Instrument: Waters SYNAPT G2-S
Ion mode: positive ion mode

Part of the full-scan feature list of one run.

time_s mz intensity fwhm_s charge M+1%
35 113.964 2.3e4 5 1 4
35 246.862 1.7e4 5 1 8
35 141.959 9.6e3 6 1 5
35 131.974 4.9e3 6 1 5
35 139.988 4.2e3 5 1 8
35 218.867 3.4e3 5 - -
35 116.972 3.0e3 5 - -
35 264.872 2.7e3 5 1 8
49 131.930 4.1e3 4 1 7
280 249.157 1.2e4 38 1 15
280 227.175 1.1e4 44 1 13
281 265.131 3.7e3 44 1 14
285 305.157 2.8e3 10 1 17
307 349.183 5.0e3 7 1 16
321 215.125 7.0e3 19 1 11
326 393.208 6.2e3 6 1 16
341 437.234 6.2e3 5 1 19
356 481.262 5.7e3 5 1 19
365 156.042 2.6e3 326 - -
368 525.287 5.8e3 5 1 22
375 475.324 2.0e5 5 1 19
375 453.343 6.4e4 5 1 24
375 491.298 1.6e4 5 1 24
377 569.313 5.5e3 4 1 26
378 182.190 1.6e4 7 1 11
384 613.340 4.8e3 4 1 23
387 755.370 7.3e3 6 2 53
387 755.119 4.5e3 6 2 129
390 229.140 2.7e4 12 1 10
390 273.167 4.6e3 9 1 17
390 657.366 3.7e3 5 1 29
390 340.177 2.7e3 6 2 27
394 701.392 3.5e3 5 1 28
394 362.191 3.5e3 5 2 29
397 384.203 3.8e3 5 2 34
400 406.217 4.1e3 4 2 34
402 185.115 5.7e3 8 1 10
403 428.230 3.9e3 5 2 36
406 450.243 3.8e3 6 2 42
408 128.951 5.0e3 53 - -
408 472.257 3.8e3 5 - -
410 494.268 3.6e3 4 2 51
410 491.791 3.1e3 4 2 50
411 241.203 4.1e3 3 - -
411 513.804 3.2e3 7 - -
411 130.967 2.8e3 55 - -
415 984.326 1.5e4 5 3 122
415 984.438 1.4e4 10 1 66
415 982.281 1.4e4 6 1 79
415 982.333 1.4e4 7 1 55
415 982.224 1.4e4 6 1 72
415 1097.782 1.3e4 7 1 72
415 1036.683 1.3e4 7 1 74
415 1036.793 1.3e4 7 1 76
415 982.175 1.3e4 6 1 61
415 1038.851 1.2e4 14 3 116
415 1097.722 1.2e4 7 1 66
415 1036.739 1.2e4 7 1 88
415 1097.664 1.2e4 7 1 88
415 1097.605 1.1e4 5 1 56
415 983.328 1.1e4 8 1 87
415 1166.267 1.1e4 7 1 65
415 982.437 1.1e4 8 1 92
415 933.112 1.1e4 7 1 72
415 1097.905 1.1e4 6 1 78
415 1038.016 1.0e4 9 3 112
415 933.167 1.0e4 6 1 76
415 933.269 1.0e4 7 1 72
415 1100.077 1.0e4 15 - -
415 1036.627 1.0e4 7 3 122
415 1098.840 9.9e3 10 - -
415 1037.015 9.8e3 9 - -
415 933.318 9.6e3 7 1 88
415 1037.851 9.6e3 11 3 100
415 1035.795 9.5e3 8 - -
415 981.489 9.4e3 8 1 96
415 981.329 9.4e3 4 - -
415 982.123 9.3e3 7 - -
415 934.214 9.3e3 6 3 87
415 1166.391 9.1e3 9 1 67
415 1097.552 9.1e3 9 1 102
415 981.386 9.1e3 5 - -
415 933.413 9.0e3 5 2 58
415 1037.073 8.8e3 11 2 93
415 1035.738 8.7e3 8 - -
415 981.437 8.7e3 8 - -
415 933.366 8.6e3 8 2 65
415 1167.585 8.6e3 13 - -
415 1096.665 8.4e3 8 - -
415 1166.325 8.4e3 9 1 93
415 1166.201 8.3e3 9 1 79
415 1097.961 8.3e3 14 - -
415 1035.905 8.2e3 9 - -
415 933.064 8.1e3 4 1 78
415 1166.516 8.1e3 10 1 106
415 981.281 7.9e3 4 - -
415 1035.851 7.8e3 9 - -
415 981.229 7.8e3 5 - -
415 982.061 7.6e3 6 3 198
415 1166.146 7.6e3 9 2 76
415 1036.572 7.4e3 5 3 165
415 982.538 7.3e3 15 2 62
415 1098.017 7.1e3 17 - -
415 1096.727 7.1e3 9 - -
415 1035.683 7.0e3 6 3 99
415 1096.606 7.0e3 6 - -
415 982.016 7.0e3 6 - -
415 1166.453 6.9e3 7 1 116
415 1036.515 6.9e3 6 3 187
415 933.015 6.7e3 4 1 92
415 932.369 6.7e3 5 - -
415 1037.122 6.7e3 15 2 135
415 933.469 6.5e3 5 2 78
415 888.874 6.5e3 5 - -
415 1097.485 6.3e3 8 - -
415 982.649 6.2e3 18 - -
415 1166.584 6.2e3 14 2 102
415 1096.784 6.2e3 9 - -
415 1165.080 5.9e3 7 1 97
415 850.561 5.8e3 8 - -
415 890.870 5.7e3 8 - -
415 888.728 5.6e3 5 - -
415 1096.840 5.2e3 10 - -
415 889.823 5.2e3 6 3 120
415 849.967 4.9e3 4 - -
416 984.592 1.6e4 12 1 85
416 985.540 1.6e4 8 - -
416 1099.838 1.3e4 15 1 98
416 984.546 1.3e4 11 - -
416 984.486 1.3e4 11 1 89
416 985.646 1.2e4 10 - -
416 984.014 1.2e4 15 - -
416 984.383 1.1e4 9 1 67
416 1099.956 1.1e4 11 3 123
416 1100.135 1.1e4 10 1 72
416 983.018 1.1e4 10 - -
416 1100.013 1.1e4 11 1 78
416 1101.250 1.1e4 16 - -
416 1038.125 9.6e3 11 3 166
416 1098.956 9.5e3 10 - -
416 983.122 9.3e3 9 - -
416 933.219 9.2e3 7 - -
416 985.115 9.1e3 13 - -
416 983.593 8.7e3 11 - -
416 934.614 8.4e3 13 2 106
416 983.383 8.4e3 10 - -
416 1099.134 8.4e3 13 - -
416 934.568 8.3e3 11 2 127
416 1099.016 8.3e3 15 - -
416 1167.776 8.1e3 12 1 104
416 1169.956 8.0e3 12 2 102
416 983.067 7.8e3 11 - -
416 1099.078 7.7e3 16 - -
416 891.825 7.6e3 8 - -
416 1035.624 7.6e3 7 3 111
416 1098.487 7.3e3 15 2 89
416 891.873 7.1e3 7 - -
416 1167.705 7.0e3 7 2 182
416 890.252 6.9e3 15 3 101
416 1169.821 6.7e3 12 3 161
416 982.595 6.6e3 5 - -
416 936.615 6.6e3 13 - -
416 1168.806 6.6e3 17 3 228
416 849.832 6.4e3 7 - -
416 1098.133 6.3e3 16 - -
416 891.343 6.3e3 8 - -
416 891.969 5.9e3 7 - -
416 1098.073 5.8e3 7 - -
416 890.110 5.7e3 8 3 113
416 982.754 5.6e3 9 - -
416 850.650 5.2e3 10 - -
416 850.514 5.0e3 5 - -
416 890.065 4.8e3 5 3 128
416 1166.756 4.8e3 17 3 133
416 889.967 4.5e3 6 3 119
417 984.802 2.4e4 8 1 37
417 984.856 2.2e4 10 1 41
417 1100.605 1.9e4 10 1 56
417 1100.487 1.9e4 13 1 53
417 984.701 1.9e4 12 1 62
417 1100.429 1.9e4 10 1 65
417 1100.722 1.9e4 10 1 48
417 984.909 1.8e4 13 1 39
417 984.963 1.7e4 12 1 39
417 983.909 1.7e4 12 - -
417 1100.780 1.7e4 11 1 47
417 1169.265 1.7e4 11 1 59
417 1099.484 1.7e4 12 - -
417 1100.369 1.6e4 12 1 73
417 983.960 1.6e4 12 - -
417 1099.603 1.6e4 13 - -
417 985.016 1.6e4 12 - -
417 1099.546 1.5e4 14 - -
417 983.805 1.4e4 10 - -
417 1099.427 1.4e4 8 - -
417 1099.662 1.3e4 12 - -
417 983.700 1.3e4 10 2 63
417 1099.369 1.3e4 15 2 72
417 985.064 1.2e4 13 - -
417 984.122 1.2e4 8 1 86
